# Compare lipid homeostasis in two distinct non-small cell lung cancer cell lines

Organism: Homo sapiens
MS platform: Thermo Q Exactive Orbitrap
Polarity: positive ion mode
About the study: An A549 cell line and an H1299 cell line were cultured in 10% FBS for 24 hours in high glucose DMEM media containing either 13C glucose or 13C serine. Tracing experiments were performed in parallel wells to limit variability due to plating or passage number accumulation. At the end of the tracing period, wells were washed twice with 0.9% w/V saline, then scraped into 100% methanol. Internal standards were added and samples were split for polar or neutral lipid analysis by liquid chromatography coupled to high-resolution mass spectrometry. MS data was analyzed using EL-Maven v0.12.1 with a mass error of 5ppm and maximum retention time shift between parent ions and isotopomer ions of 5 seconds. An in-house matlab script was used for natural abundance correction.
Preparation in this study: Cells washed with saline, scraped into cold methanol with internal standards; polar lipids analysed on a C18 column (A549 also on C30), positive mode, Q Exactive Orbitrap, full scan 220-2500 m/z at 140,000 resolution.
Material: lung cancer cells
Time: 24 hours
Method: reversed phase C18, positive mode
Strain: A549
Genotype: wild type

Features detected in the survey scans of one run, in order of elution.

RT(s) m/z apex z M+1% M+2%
721 793.6143 7.7e6 - - -
721 799.6339 6.6e6 1 48 50
721 795.5669 5.4e6 - - -
721 798.6304 5.4e6 - - -
722 520.5077 4.4e6 1 35 14
723 748.5264 8.6e7 1 46 16
723 751.5363 4.3e7 1 43 16
723 770.5080 1.5e7 1 51 17
723 757.5522 1.5e7 - - -
723 763.5743 1.1e7 1 74 76
723 773.5190 8.2e6 1 45 17
723 734.5680 1.1e8 - - -
723 737.5766 7.8e7 1 54 -
723 745.6052 6.3e7 - - -
723 747.6115 6.3e7 1 64 82
723 744.6019 5.4e7 - - -
723 746.6080 5.4e7 - - -
723 743.5988 4.8e7 - - -
723 742.5964 4.3e7 - - -
723 751.6244 3.5e7 1 65 92
723 755.6384 2.9e7 1 64 89
723 741.5909 2.8e7 - - -
723 718.5735 2.7e7 1 47 16
723 759.5616 2.1e7 1 44 -
723 759.6512 1.8e7 1 45 61
723 756.5499 1.6e7 - - -
723 721.5835 8.0e6 1 46 27
723 763.6643 4.6e6 1 35 35
724 740.5874 2.8e7 - - -
724 796.5813 7.4e6 - - -
725 665.5813 1.2e7 1 46 12
725 754.5369 9.8e6 1 76 -
725 769.5904 8.9e6 1 57 -
725 799.5917 5.0e6 - - -
726 735.5688 5.2e7 1 44 -
726 766.5739 3.9e7 1 49 20
726 788.5544 3.9e6 1 50 -
727 739.5817 2.5e7 - - -
727 1448.0458 4.4e6 1 80 48
727 792.5878 4.2e6 - - -
727 847.6429 4.2e6 1 63 83
727 724.5267 3.7e8 1 47 16
727 727.5364 1.6e8 1 40 17
727 746.5084 5.2e7 1 46 -
727 733.5563 2.7e7 - - -
727 731.5497 1.6e7 1 74 -
727 837.6092 1.2e7 1 52 84
727 583.5072 6.2e6 1 40 13
727 768.4919 3.9e6 - - -
727 1451.0557 3.9e6 1 82 54
729 669.3328 2.1e8 1 30 6
729 674.2881 2.0e7 1 29 8
729 700.5262 1.8e7 1 40 13
729 742.5714 5.5e6 - - -
729 703.5359 4.0e6 - - -
730 774.5417 1.4e7 - - -
730 777.5516 8.2e6 1 48 22
731 775.6330 1.6e8 1 44 49
731 791.5952 1.6e7 - - -
731 796.6122 9.9e6 - - -
732 760.5844 1.1e9 1 47 20
732 763.5937 6.6e8 1 51 25
732 771.6203 2.5e8 1 71 98
732 769.6137 2.1e8 - - -
732 770.6167 1.9e8 - - -
732 768.6110 1.6e8 - - -
732 766.6034 1.3e8 - - -
732 767.6067 1.3e8 - - -
732 785.5750 4.5e7 1 52 -
732 779.6473 3.2e7 1 52 60
732 783.6609 1.9e7 1 59 71
732 792.5952 1.7e7 - - -
733 782.5648 7.7e7 1 46 -
733 718.5369 7.0e7 1 45 15
733 721.5470 2.9e7 1 48 26
733 793.6013 1.7e7 - - -
733 1523.1705 1.7e7 1 97 63
733 1520.1598 1.5e7 1 89 55
733 790.5934 1.2e7 - - -
733 731.5807 1.2e7 1 49 66
733 727.5672 9.0e6 - - -
733 729.5743 8.9e6 - - -
733 787.6729 8.4e6 1 43 60
733 730.5792 7.8e6 - - -
733 728.5706 7.3e6 - - -
733 725.5604 5.2e6 - - -
733 726.5643 4.7e6 - - -
733 743.5295 4.3e6 1 46 -
733 833.6733 4.1e6 1 69 -
734 740.5193 7.9e6 1 46 -
734 577.5175 5.1e6 1 37 15
734 750.5427 1.0e8 1 44 17
734 753.5528 4.7e7 1 38 25
734 733.6209 8.3e6 1 45 15
735 821.6389 4.2e6 - - -
736 772.5248 1.2e7 1 57 -
736 775.5404 6.6e6 1 46 -
736 748.5845 4.4e6 1 46 -
737 797.6150 1.3e7 - - -
738 794.6034 2.5e7 1 67 -
